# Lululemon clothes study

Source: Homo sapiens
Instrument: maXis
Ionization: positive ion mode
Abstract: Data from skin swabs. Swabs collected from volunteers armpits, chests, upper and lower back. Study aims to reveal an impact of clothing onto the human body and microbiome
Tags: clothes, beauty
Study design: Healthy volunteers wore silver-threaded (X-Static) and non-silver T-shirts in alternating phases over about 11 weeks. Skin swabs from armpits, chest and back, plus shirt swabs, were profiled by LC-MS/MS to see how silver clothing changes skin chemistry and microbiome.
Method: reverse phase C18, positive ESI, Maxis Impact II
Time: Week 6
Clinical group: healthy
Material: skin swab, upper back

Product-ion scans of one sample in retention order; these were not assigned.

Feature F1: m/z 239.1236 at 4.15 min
mass:
105.034; 163.080; 174.094; 194.087; 199.012; 239.125
rel_int:
8; 19; 9; 6; 9; 100

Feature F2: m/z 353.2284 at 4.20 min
mass:
101.056; 109.889; 195.090; 211.134; 259.172; 311.223; 320.104; 333.216; 335.215; 353.231
rel_int:
22; 21; 29; 18; 31; 22; 30; 21; 22; 100

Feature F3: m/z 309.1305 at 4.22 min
mass:
115.081; 161.072; 180.118; 182.946; 200.048; 212.143; 213.051; 229.088; 249.150; 309.130
rel_int:
20; 22; 24; 18; 21; 27; 24; 17; 18; 100

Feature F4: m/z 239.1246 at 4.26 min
mass:
195.001; 203.127; 239.125
rel_int:
11; 14; 100

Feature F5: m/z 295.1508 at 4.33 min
mass:
139.053; 157.099; 170.061; 187.109; 238.023; 278.935; 279.174; 285.068; 291.102; 293.171
rel_int:
59; 62; 100; 77; 90; 64; 85; 97; 100; 56

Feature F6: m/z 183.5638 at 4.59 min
mass:
131.997; 159.969; 160.964; 161.013; 161.126; 163.027; 172.052; 179.024; 181.063; 182.064
rel_int:
27; 36; 29; 37; 32; 38; 30; 49; 100; 31

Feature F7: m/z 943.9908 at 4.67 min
mass:
217.108; 294.093; 425.163; 469.255; 472.172; 608.021; 743.397; 849.295; 925.297; 927.570
rel_int:
76; 76; 88; 69; 98; 79; 67; 76; 100; 71

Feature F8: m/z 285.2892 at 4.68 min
mass:
113.043; 113.062; 153.123; 233.915; 240.230; 240.290; 241.236; 243.909; 264.149; 267.044
rel_int:
16; 21; 16; 17; 100; 19; 16; 16; 17; 21

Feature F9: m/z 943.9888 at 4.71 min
mass:
339.090; 372.129; 439.109; 441.369; 593.183; 629.214; 762.901; 800.651; 813.789; 943.985
rel_int:
18; 22; 21; 21; 21; 23; 19; 21; 19; 100

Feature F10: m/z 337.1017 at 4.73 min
mass:
151.043; 152.975; 180.110; 260.096; 291.156; 326.801; 327.151; 328.904; 335.187; 337.102
rel_int:
13; 17; 15; 18; 16; 14; 16; 17; 15; 100

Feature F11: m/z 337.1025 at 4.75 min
mass:
87.076; 169.101; 293.987; 299.203; 299.283; 306.928; 311.119; 318.147; 332.152; 337.104
rel_int:
15; 17; 16; 15; 15; 18; 16; 19; 23; 100

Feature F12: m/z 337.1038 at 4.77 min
mass:
224.097; 279.191; 285.179; 293.199; 296.728; 302.000; 306.167; 321.881; 330.057; 337.107
rel_int:
13; 12; 11; 13; 13; 14; 15; 16; 18; 100

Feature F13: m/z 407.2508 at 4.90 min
mass:
93.074; 120.941; 121.048; 175.936; 188.904; 243.133; 251.055; 365.849; 368.921; 389.242
rel_int:
100; 72; 62; 62; 66; 72; 56; 78; 60; 66

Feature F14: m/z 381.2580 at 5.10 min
mass:
181.127; 214.921; 231.121; 236.116; 263.205; 366.351; 374.661; 375.201; 379.208; 381.258
rel_int:
23; 28; 24; 38; 26; 26; 24; 32; 22; 100

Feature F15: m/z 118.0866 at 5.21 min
mass:
100.033; 118.086
rel_int:
33; 100

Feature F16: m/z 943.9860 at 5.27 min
mass:
147.037; 234.144; 303.022; 378.128; 489.288; 663.381; 769.098; 774.165; 805.240; 943.991
rel_int:
17; 17; 20; 24; 23; 19; 17; 17; 20; 100

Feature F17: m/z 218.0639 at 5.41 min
mass:
105.034; 113.058; 141.000; 160.991; 175.070; 179.000; 187.104; 195.048; 197.008; 215.023
rel_int:
94; 21; 16; 31; 14; 13; 24; 40; 21; 100

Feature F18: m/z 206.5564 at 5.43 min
mass:
105.034; 136.960; 160.987; 179.003; 179.029; 187.922; 189.065; 195.046; 197.010; 204.044
rel_int:
100; 19; 12; 26; 12; 14; 13; 19; 15; 21

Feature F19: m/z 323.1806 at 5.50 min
mass:
206.080; 223.067; 225.216; 249.074; 261.145; 269.151; 312.011; 321.164; 321.260; 323.181
rel_int:
29; 29; 24; 38; 20; 30; 29; 23; 21; 100

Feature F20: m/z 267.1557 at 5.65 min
mass:
95.085; 214.927; 220.922; 221.073; 221.102; 244.040; 249.147; 267.159
rel_int:
8; 10; 4; 16; 9; 8; 9; 100

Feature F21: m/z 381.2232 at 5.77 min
mass:
133.088; 190.945; 190.973; 239.155; 248.060; 305.105; 340.886; 378.968; 379.177; 381.223
rel_int:
26; 12; 18; 12; 17; 11; 12; 13; 14; 100

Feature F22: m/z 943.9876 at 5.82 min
mass:
275.054; 297.185; 312.986; 329.146; 337.241; 393.239; 434.772; 543.405; 593.863; 863.504
rel_int:
79; 100; 74; 92; 82; 79; 79; 74; 82; 84

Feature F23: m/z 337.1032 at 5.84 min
mass:
97.035; 149.099; 188.092; 273.244; 276.201; 276.910; 300.200; 335.164; 335.216; 337.106
rel_int:
15; 16; 14; 15; 11; 13; 11; 12; 25; 100

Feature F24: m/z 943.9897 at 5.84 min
mass:
283.085; 472.964; 494.965; 501.107; 636.343; 690.185; 789.791; 901.452; 912.602; 943.983
rel_int:
21; 22; 23; 29; 23; 21; 27; 28; 23; 100

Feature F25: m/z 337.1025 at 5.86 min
mass:
195.123; 210.094; 217.114; 229.221; 230.937; 290.192; 320.878; 335.219; 335.276; 337.106
rel_int:
13; 7; 13; 13; 6; 15; 10; 14; 7; 100

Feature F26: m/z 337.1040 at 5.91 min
mass:
133.090; 249.081; 249.181; 275.170; 290.175; 291.170; 291.201; 307.175; 326.017; 337.104
rel_int:
14; 24; 20; 18; 10; 20; 12; 16; 17; 100

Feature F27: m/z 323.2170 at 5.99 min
mass:
167.105; 179.021; 194.893; 199.150; 287.197; 312.165; 319.851; 321.240; 321.293; 323.217
rel_int:
11; 9; 14; 12; 14; 11; 5; 15; 10; 100

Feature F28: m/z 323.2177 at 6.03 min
mass:
151.992; 163.111; 163.144; 230.876; 263.153; 265.183; 267.927; 288.001; 321.245; 323.220
rel_int:
10; 15; 15; 11; 22; 14; 25; 13; 13; 100

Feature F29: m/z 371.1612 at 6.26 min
mass:
149.135; 155.073; 171.101; 173.091; 255.126; 300.116; 343.235; 369.188; 369.253; 371.163
rel_int:
27; 20; 20; 20; 40; 26; 24; 22; 27; 100

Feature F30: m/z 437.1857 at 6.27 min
mass:
213.871; 237.986; 337.164; 365.141; 400.231; 401.158; 403.685; 419.181; 435.219; 437.185
rel_int:
38; 35; 26; 55; 26; 25; 28; 46; 35; 100

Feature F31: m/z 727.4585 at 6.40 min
mass:
230.114; 247.129; 276.112; 318.158; 537.566; 569.018; 591.395; 641.358; 725.443; 727.457
rel_int:
14; 15; 13; 15; 13; 15; 13; 17; 14; 100

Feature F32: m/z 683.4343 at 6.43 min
mass:
233.157; 295.180; 328.319; 378.166; 378.863; 600.457; 600.574; 681.445; 681.578; 683.435
rel_int:
14; 16; 19; 18; 14; 18; 20; 15; 20; 100

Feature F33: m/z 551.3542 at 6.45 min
mass:
95.019; 133.972; 279.927; 295.081; 429.320; 466.266; 499.948; 526.976; 528.509; 551.352
rel_int:
15; 13; 13; 14; 15; 14; 16; 15; 17; 100

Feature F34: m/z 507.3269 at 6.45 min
mass:
85.093; 248.958; 270.898; 345.150; 350.211; 401.241; 421.220; 438.871; 466.223; 507.328
rel_int:
13; 13; 13; 17; 12; 12; 17; 17; 16; 100

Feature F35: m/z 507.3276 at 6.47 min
mass:
109.029; 216.108; 283.819; 308.916; 373.887; 409.919; 437.166; 482.282; 498.684; 507.330
rel_int:
14; 16; 14; 13; 15; 16; 14; 17; 16; 100

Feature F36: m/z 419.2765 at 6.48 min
mass:
95.089; 144.076; 299.258; 320.150; 333.154; 345.823; 348.807; 364.919; 383.150; 419.278
rel_int:
25; 27; 14; 23; 17; 25; 25; 16; 23; 100

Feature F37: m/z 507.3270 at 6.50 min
mass:
200.098; 211.096; 224.091; 328.254; 429.316; 433.004; 469.289; 482.925; 498.496; 507.330
rel_int:
29; 23; 29; 26; 24; 38; 32; 24; 28; 100

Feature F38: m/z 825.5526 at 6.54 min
mass:
133.084; 196.107; 209.108; 283.048; 332.849; 390.176; 529.874; 619.833; 821.587; 825.557
rel_int:
23; 18; 20; 29; 25; 18; 20; 19; 39; 100

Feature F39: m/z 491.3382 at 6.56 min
mass:
133.088; 161.065; 265.146; 281.105; 283.159; 284.162; 301.172; 324.814; 383.120; 491.345
rel_int:
32; 26; 31; 26; 100; 41; 80; 33; 26; 68

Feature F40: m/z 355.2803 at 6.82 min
mass:
115.110; 117.055; 151.114; 282.214; 308.926; 313.151; 338.335; 353.146; 353.180; 355.278
rel_int:
27; 55; 17; 16; 30; 16; 16; 23; 18; 100

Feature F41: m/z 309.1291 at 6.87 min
mass:
107.070; 154.016; 171.018; 267.845; 269.275; 285.896; 287.130; 307.164; 307.269; 309.129
rel_int:
17; 17; 16; 10; 8; 10; 16; 21; 14; 100

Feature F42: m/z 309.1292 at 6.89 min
mass:
151.143; 161.095; 233.157; 291.156; 305.965; 309.129
rel_int:
14; 21; 18; 12; 11; 100

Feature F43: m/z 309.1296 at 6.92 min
mass:
158.961; 218.872; 223.203; 259.862; 260.874; 293.144; 307.143; 309.130
rel_int:
21; 14; 12; 19; 25; 21; 18; 100

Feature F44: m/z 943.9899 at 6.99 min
mass:
207.208; 209.131; 227.175; 546.980; 614.697; 653.507; 788.974; 882.893; 941.505; 943.989
rel_int:
19; 20; 26; 16; 18; 18; 24; 27; 20; 100

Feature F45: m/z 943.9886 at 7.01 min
mass:
280.124; 549.993; 580.145; 615.769; 618.351; 636.302; 648.380; 688.923; 876.360; 943.991
rel_int:
23; 17; 17; 19; 27; 26; 19; 18; 22; 100

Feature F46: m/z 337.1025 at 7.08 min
mass:
178.090; 222.276; 246.207; 250.882; 303.095; 333.798; 335.222; 335.262; 337.104
rel_int:
23; 4; 16; 18; 19; 8; 13; 13; 100

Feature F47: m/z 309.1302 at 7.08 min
mass:
109.104; 173.058; 175.142; 217.119; 218.860; 258.874; 276.870; 289.863; 307.172; 309.129
rel_int:
21; 17; 25; 14; 16; 15; 18; 20; 16; 100

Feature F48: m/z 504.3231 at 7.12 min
mass:
85.105; 133.085; 177.112; 197.216; 221.141; 243.154; 333.185; 445.476; 501.325; 504.328
rel_int:
8; 13; 9; 8; 18; 9; 9; 9; 11; 100

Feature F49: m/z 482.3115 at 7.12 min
mass:
85.104; 89.061; 133.084; 262.918; 283.202; 315.168; 393.216; 473.870; 479.828; 482.319
rel_int:
18; 21; 18; 19; 20; 26; 23; 25; 18; 100

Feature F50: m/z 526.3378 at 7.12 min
mass:
166.018; 283.187; 312.360; 359.255; 375.260; 428.310; 477.998; 501.210; 524.000; 526.343
rel_int:
17; 21; 19; 17; 22; 25; 19; 21; 19; 100

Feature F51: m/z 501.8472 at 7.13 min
mass:
98.103; 133.088; 177.116; 254.149; 276.162; 289.169; 491.356; 493.323; 493.845; 501.847
rel_int:
58; 60; 50; 58; 81; 50; 52; 52; 100; 73

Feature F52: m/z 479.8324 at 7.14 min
mass:
83.076; 89.061; 96.002; 133.089; 292.197; 294.189; 371.186; 373.227; 457.791; 473.095
rel_int:
53; 82; 49; 100; 60; 51; 67; 58; 55; 53

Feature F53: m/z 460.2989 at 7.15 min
mass:
89.053; 127.141; 133.088; 159.160; 173.047; 305.170; 449.308; 449.769; 458.289; 460.301
rel_int:
17; 21; 20; 18; 18; 21; 19; 22; 18; 100

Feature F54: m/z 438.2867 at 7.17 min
mass:
133.087; 134.106; 177.112; 193.106; 234.070; 237.219; 289.151; 298.673; 428.297; 438.289
rel_int:
36; 19; 33; 16; 18; 19; 18; 18; 21; 100

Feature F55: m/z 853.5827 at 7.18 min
mass:
89.064; 137.097; 319.947; 385.267; 532.678; 592.757; 809.005; 810.039; 849.636; 853.587
rel_int:
2; 2; 2; 3; 2; 3; 5; 2; 4; 100

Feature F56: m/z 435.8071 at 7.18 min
mass:
133.087; 141.023; 166.095; 177.112; 203.016; 289.165; 329.185; 344.747; 377.205; 428.305
rel_int:
100; 55; 89; 70; 55; 98; 66; 53; 72; 57

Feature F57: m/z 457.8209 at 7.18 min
mass:
113.134; 131.070; 133.087; 177.118; 189.043; 205.035; 239.991; 285.136; 427.300; 435.278
rel_int:
68; 64; 100; 68; 79; 64; 85; 66; 66; 66

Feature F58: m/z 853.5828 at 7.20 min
mass:
99.868; 212.923; 293.181; 317.930; 452.272; 807.995; 832.593; 849.642; 851.024; 853.585
rel_int:
4; 4; 5; 4; 5; 5; 4; 5; 5; 100

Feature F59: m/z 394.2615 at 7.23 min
mass:
114.973; 171.031; 199.029; 217.034; 237.050; 255.088; 331.154; 352.181; 353.180; 394.261
rel_int:
39; 37; 85; 45; 39; 37; 37; 53; 47; 100

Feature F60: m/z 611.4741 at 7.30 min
mass:
89.058; 131.067; 133.088; 144.076; 177.113; 221.136; 267.174; 285.270; 415.253; 567.437
rel_int:
60; 57; 57; 57; 83; 64; 57; 77; 100; 85

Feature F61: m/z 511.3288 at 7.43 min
mass:
89.062; 222.139; 232.133; 333.215; 348.759; 418.719; 435.213; 500.847; 508.363; 508.812
rel_int:
52; 68; 100; 52; 66; 68; 66; 46; 60; 90

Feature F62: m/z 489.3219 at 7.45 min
mass:
85.104; 178.106; 188.105; 189.144; 210.096; 232.127; 255.257; 479.346; 487.819; 489.318
rel_int:
17; 14; 32; 15; 19; 15; 14; 14; 19; 100

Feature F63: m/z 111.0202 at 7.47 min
mass:
88.006; 97.009; 100.013
rel_int:
61; 65; 100

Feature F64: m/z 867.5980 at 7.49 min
mass:
249.175; 383.771; 438.774; 607.382; 747.545; 772.841; 841.385; 863.608; 864.592; 867.601
rel_int:
4; 4; 5; 4; 4; 5; 4; 5; 4; 100

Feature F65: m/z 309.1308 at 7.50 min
mass:
159.112; 225.219; 236.882; 246.091; 249.106; 250.721; 251.823; 254.840; 265.225; 309.132
rel_int:
11; 7; 12; 11; 12; 9; 8; 18; 10; 100

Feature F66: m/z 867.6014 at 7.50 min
mass:
373.198; 443.909; 584.298; 606.612; 681.111; 817.572; 818.523; 823.522; 864.583; 867.599
rel_int:
7; 8; 11; 8; 6; 6; 9; 7; 8; 100

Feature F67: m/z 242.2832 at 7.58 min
mass:
201.201; 219.910
rel_int:
100; 72

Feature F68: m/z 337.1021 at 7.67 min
mass:
171.091; 257.189; 294.920; 298.164; 333.001; 335.255; 335.299; 337.106
rel_int:
25; 12; 17; 8; 12; 12; 18; 100

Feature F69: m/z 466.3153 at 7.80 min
mass:
81.032; 115.110; 173.159; 185.110; 287.802; 290.239; 387.235; 398.743; 428.742; 466.317
rel_int:
21; 23; 20; 20; 25; 26; 17; 17; 19; 100

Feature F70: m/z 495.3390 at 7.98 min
mass:
81.033; 117.092; 153.096; 173.153; 272.195; 311.202; 386.268; 427.305; 492.867; 495.341
rel_int:
7; 14; 6; 15; 8; 7; 7; 8; 8; 100

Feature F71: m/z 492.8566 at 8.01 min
mass:
81.036; 101.090; 173.152; 174.126; 174.154; 190.904; 192.158; 214.157; 231.057; 272.194
rel_int:
38; 39; 45; 46; 54; 45; 36; 100; 38; 46

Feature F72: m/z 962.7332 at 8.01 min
mass:
115.112; 173.153; 233.176; 255.012; 301.032; 326.118; 601.677; 797.594; 946.693; 962.738
rel_int:
44; 34; 44; 38; 34; 34; 38; 49; 34; 100

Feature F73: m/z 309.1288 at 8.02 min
mass:
212.859; 242.843; 252.875; 272.874; 306.902; 309.129
rel_int:
23; 15; 17; 26; 19; 100

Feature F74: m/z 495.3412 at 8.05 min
mass:
81.030; 173.152; 184.890; 234.908; 272.200; 346.790; 486.185; 487.319; 493.537; 495.342
rel_int:
24; 22; 14; 20; 21; 17; 18; 15; 15; 100

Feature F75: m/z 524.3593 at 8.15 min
mass:
115.108; 162.902; 173.153; 252.885; 309.837; 388.235; 428.293; 521.868; 522.592; 524.362
rel_int:
11; 9; 18; 12; 10; 9; 8; 9; 13; 100

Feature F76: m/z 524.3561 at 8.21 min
mass:
115.112; 115.140; 117.092; 118.104; 173.154; 214.154; 217.052; 261.138; 522.600; 524.360
rel_int:
9; 4; 5; 4; 9; 4; 4; 4; 8; 100

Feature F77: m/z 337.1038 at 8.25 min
mass:
113.096; 271.164; 272.845; 287.737; 333.896; 337.103
rel_int:
19; 11; 16; 4; 9; 100

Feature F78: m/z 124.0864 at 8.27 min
mass:
123.021; 123.087; 124.033; 124.088
rel_int:
29; 17; 30; 100

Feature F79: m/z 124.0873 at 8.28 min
mass:
123.090; 123.969; 124.037; 124.087
rel_int:
37; 13; 16; 100

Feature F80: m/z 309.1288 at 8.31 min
mass:
242.846; 254.868; 258.871; 265.251; 272.872; 298.102; 307.213; 309.131
rel_int:
14; 17; 18; 14; 18; 19; 15; 100

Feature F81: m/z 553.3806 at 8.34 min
mass:
99.085; 115.111; 117.091; 173.154; 190.901; 301.153; 529.658; 542.388; 543.388; 553.380
rel_int:
5; 19; 9; 14; 5; 5; 5; 6; 5; 100

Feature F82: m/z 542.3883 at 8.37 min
mass:
81.030; 115.113; 117.090; 173.154; 175.132; 176.143; 231.195; 233.173; 243.175; 311.228
rel_int:
37; 65; 57; 100; 32; 20; 29; 41; 20; 21

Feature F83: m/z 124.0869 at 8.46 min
mass:
123.065; 123.087; 124.002; 124.030; 124.087
rel_int:
15; 10; 14; 14; 100

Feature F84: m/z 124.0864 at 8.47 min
mass:
123.061; 123.092; 124.037; 124.086; 124.135
rel_int:
15; 28; 39; 100; 17

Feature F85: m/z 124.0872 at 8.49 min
mass:
123.089; 123.140; 124.035; 124.087; 124.111
rel_int:
13; 15; 13; 100; 18

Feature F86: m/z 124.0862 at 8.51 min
mass:
97.072; 124.088
rel_int:
17; 100

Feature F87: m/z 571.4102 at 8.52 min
mass:
115.111; 117.090; 173.153; 175.134; 187.129; 214.158; 233.174; 251.190; 291.215; 371.242
rel_int:
82; 73; 100; 62; 22; 22; 60; 22; 23; 22

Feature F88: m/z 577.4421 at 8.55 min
mass:
81.032; 101.095; 115.111; 117.092; 173.153; 191.166; 200.126; 214.155; 231.198; 272.699
rel_int:
21; 22; 82; 32; 100; 18; 18; 19; 28; 29

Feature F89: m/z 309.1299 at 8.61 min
mass:
115.074; 141.019; 148.977; 175.133; 214.775; 216.896; 291.829; 307.143; 309.130
rel_int:
18; 21; 7; 15; 4; 18; 13; 10; 100

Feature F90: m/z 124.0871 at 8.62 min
mass:
123.091; 124.039; 124.068; 124.087; 124.117
rel_int:
11; 16; 14; 100; 13

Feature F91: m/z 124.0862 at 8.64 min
mass:
92.970; 124.086
rel_int:
15; 100

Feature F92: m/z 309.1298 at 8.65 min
mass:
218.881; 249.901; 274.902; 293.059; 307.185; 309.127
rel_int:
19; 12; 4; 14; 20; 100

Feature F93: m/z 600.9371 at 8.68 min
mass:
81.035; 101.098; 115.113; 117.091; 173.153; 175.132; 233.176; 371.240; 430.274; 485.340
rel_int:
33; 52; 100; 56; 52; 31; 38; 25; 25; 33

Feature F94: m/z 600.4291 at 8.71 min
mass:
115.113; 117.091; 173.154; 175.132; 214.153; 231.196; 233.174; 371.241; 427.310; 503.342
rel_int:
55; 39; 100; 56; 22; 37; 25; 24; 19; 18

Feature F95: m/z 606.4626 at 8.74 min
mass:
81.032; 115.111; 173.154; 175.133; 231.191; 233.175; 249.212; 311.218; 563.403; 600.931
rel_int:
31; 100; 96; 28; 28; 22; 22; 23; 24; 42

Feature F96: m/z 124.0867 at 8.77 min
mass:
123.094; 124.029; 124.087; 124.259
rel_int:
12; 12; 100; 4

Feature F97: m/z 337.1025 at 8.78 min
mass:
116.869; 148.977; 184.891; 276.950; 300.804; 337.102
rel_int:
13; 13; 10; 15; 13; 100

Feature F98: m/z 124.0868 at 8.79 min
mass:
105.959; 124.087
rel_int:
7; 100

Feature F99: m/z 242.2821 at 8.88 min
mass:
202.100; 242.284
rel_int:
24; 100

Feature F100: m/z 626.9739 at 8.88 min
mass:
81.030; 97.066; 101.097; 115.113; 117.091; 173.154; 174.156; 175.133; 231.193; 233.174
rel_int:
37; 33; 33; 75; 90; 100; 35; 61; 37; 30
